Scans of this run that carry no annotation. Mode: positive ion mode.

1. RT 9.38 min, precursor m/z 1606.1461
184.074 [100]
850.597 [4]
756.555 [3]
125.000 [3]

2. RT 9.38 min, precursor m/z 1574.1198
184.074 [100]
125.000 [3]
818.571 [2]
756.558 [2]
185.077 [2]

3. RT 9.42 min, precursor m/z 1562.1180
184.074 [100]
125.000 [3]
806.573 [3]
756.555 [3]

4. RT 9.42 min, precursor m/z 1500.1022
184.074 [100]
756.555 [3]
125.000 [3]
744.555 [3]

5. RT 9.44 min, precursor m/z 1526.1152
184.074 [100]
185.077 [4]
125.000 [3]
744.556 [3]
782.570 [2]

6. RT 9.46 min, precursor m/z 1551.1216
184.074 [100]
185.077 [6]
125.000 [4]

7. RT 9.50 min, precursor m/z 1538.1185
184.074 [100]
125.000 [4]
782.571 [3]
756.554 [3]

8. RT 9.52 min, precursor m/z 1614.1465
184.074 [100]
185.077 [5]
125.000 [3]

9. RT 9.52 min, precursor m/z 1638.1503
184.074 [100]
125.000 [4]
832.585 [3]
806.571 [3]

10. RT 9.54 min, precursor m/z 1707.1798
184.074 [100]
185.077 [5]
125.000 [5]
900.611 [2]

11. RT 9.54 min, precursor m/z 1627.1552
184.074 [100]
185.077 [6]
125.000 [4]

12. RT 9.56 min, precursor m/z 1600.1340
184.074 [100]
125.000 [4]
794.572 [3]
806.570 [3]

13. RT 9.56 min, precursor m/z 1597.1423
184.074 [100]
185.077 [5]
125.000 [4]

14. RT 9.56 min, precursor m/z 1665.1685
184.074 [100]
185.077 [5]
125.000 [4]
832.586 [2]
833.591 [2]

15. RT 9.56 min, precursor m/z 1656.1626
184.074 [100]
125.000 [4]
900.612 [2]
185.077 [2]

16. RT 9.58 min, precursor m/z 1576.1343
184.074 [100]
125.000 [3]

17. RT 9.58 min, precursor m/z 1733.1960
184.074 [100]
185.077 [5]
125.000 [4]
901.617 [2]
900.612 [2]

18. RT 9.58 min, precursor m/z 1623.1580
184.074 [100]
185.077 [6]
125.000 [4]
198.089 [2]
791.579 [2]

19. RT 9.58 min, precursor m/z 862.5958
184.074 [100]
86.097 [7]
125.000 [3]

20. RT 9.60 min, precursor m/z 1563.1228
184.074 [100]
185.077 [5]
125.000 [4]

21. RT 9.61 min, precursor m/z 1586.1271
184.074 [100]
185.077 [4]
125.000 [3]

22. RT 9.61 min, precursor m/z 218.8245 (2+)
60.583 [100]
94.295 [40]
212.474 [39]
63.021 [38]
132.385 [38]
111.570 [38]
103.962 [36]

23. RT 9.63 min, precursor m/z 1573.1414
184.074 [100]
185.077 [7]
125.000 [4]

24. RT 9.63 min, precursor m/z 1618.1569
184.074 [100]
185.077 [16]
186.078 [9]
629.512 [5]
125.000 [5]
812.579 [4]
198.089 [2]

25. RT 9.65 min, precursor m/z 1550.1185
184.074 [100]
125.000 [3]
806.571 [3]
744.557 [3]

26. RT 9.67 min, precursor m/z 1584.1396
184.074 [100]
125.000 [4]
778.577 [3]

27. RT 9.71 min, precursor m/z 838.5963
184.074 [100]
86.097 [7]
125.000 [3]

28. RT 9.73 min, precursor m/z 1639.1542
184.074 [100]
185.077 [5]
125.000 [3]
833.590 [2]

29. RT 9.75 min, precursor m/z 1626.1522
184.074 [100]
125.000 [4]
832.587 [3]
794.570 [2]

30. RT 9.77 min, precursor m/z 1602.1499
184.074 [100]
125.000 [3]
185.077 [3]
770.573 [2]
832.583 [2]

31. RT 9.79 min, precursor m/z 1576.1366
184.074 [100]
125.000 [3]
185.077 [3]

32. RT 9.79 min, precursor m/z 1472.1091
184.074 [100]
766.574 [4]
125.000 [3]
706.537 [3]

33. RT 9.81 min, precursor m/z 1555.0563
184.074 [100]
649.520 [92]
623.505 [84]
650.523 [83]
624.508 [73]
185.077 [13]
119.086 [8]
117.070 [7]
109.102 [7]
131.086 [6]
159.117 [6]
313.273 [6]
186.078 [5]
339.290 [5]
133.101 [5]
135.118 [5]
107.086 [4]
121.102 [4]
145.102 [4]
125.001 [4]
710.464 [4]
239.239 [3]

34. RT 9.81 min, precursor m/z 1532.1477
184.074 [100]
766.576 [5]
125.000 [3]

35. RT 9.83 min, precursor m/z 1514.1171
184.074 [100]
125.000 [3]
732.556 [2]
782.571 [2]

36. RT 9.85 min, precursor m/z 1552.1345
184.074 [100]
125.000 [3]
820.586 [2]

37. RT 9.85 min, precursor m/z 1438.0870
184.074 [100]
706.539 [5]
732.556 [4]
125.000 [3]

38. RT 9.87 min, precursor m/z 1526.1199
184.074 [100]
125.000 [3]
185.077 [3]
820.585 [2]

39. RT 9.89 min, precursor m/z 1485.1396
184.074 [100]
125.000 [3]
782.568 [3]

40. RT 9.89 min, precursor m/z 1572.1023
184.074 [100]
125.000 [4]
782.567 [3]
808.586 [3]

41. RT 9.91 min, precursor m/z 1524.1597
184.074 [100]
185.077 [4]
125.000 [3]

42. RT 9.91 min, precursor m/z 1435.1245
184.074 [100]
732.553 [3]
125.000 [3]

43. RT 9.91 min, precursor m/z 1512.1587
184.074 [100]
185.077 [6]
125.000 [4]

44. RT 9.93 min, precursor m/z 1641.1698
184.074 [100]
185.077 [5]
821.590 [4]
125.000 [3]
820.587 [3]

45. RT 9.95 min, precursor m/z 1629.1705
184.074 [100]
185.077 [6]
125.000 [4]

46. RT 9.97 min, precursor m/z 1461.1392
184.074 [100]
758.570 [3]
125.000 [3]

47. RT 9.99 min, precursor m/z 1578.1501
184.074 [100]
820.588 [4]
125.000 [3]
758.571 [3]

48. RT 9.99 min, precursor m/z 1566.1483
184.074 [100]
125.000 [3]
808.587 [3]
185.077 [2]
758.571 [2]

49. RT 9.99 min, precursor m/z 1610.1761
184.074 [100]
852.613 [4]
758.570 [4]
125.000 [3]

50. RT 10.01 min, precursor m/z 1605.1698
184.074 [100]
185.077 [6]
125.000 [4]

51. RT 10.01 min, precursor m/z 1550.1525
184.074 [100]
185.077 [5]
125.000 [3]
792.589 [3]

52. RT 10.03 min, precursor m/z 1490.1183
184.074 [100]
732.554 [4]
758.571 [4]
125.000 [3]

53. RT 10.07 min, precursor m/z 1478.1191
184.074 [100]
758.571 [5]
720.554 [5]
125.000 [3]

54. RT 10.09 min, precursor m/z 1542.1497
184.074 [100]
784.586 [4]
758.570 [4]
125.000 [3]

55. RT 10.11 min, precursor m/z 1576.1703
184.074 [100]
792.591 [4]
125.000 [3]
784.582 [2]

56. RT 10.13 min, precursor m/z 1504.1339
184.074 [100]
125.000 [3]
720.555 [3]
784.585 [3]

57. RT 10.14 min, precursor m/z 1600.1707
184.074 [100]
792.592 [4]
125.000 [3]
808.589 [2]

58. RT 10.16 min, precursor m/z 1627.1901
184.074 [100]
185.077 [6]
125.000 [4]

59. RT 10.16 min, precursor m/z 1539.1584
184.074 [100]
185.077 [6]
125.000 [3]
793.597 [2]
792.592 [2]

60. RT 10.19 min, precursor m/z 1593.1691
184.074 [100]
185.077 [6]
125.000 [3]
808.586 [2]

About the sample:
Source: Danio rerio
Acquired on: Thermo Q Exactive HF-X Orbitrap
This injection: genotype: tango2 mutant; time: 4 weeks; method: reversed phase C18, positive/negative switching, lipidomics; material: muscle; chromatography: Reversed phase; ACQUITY UPLC BEH C18 (100 x 2.1mm,1.7um)
Study: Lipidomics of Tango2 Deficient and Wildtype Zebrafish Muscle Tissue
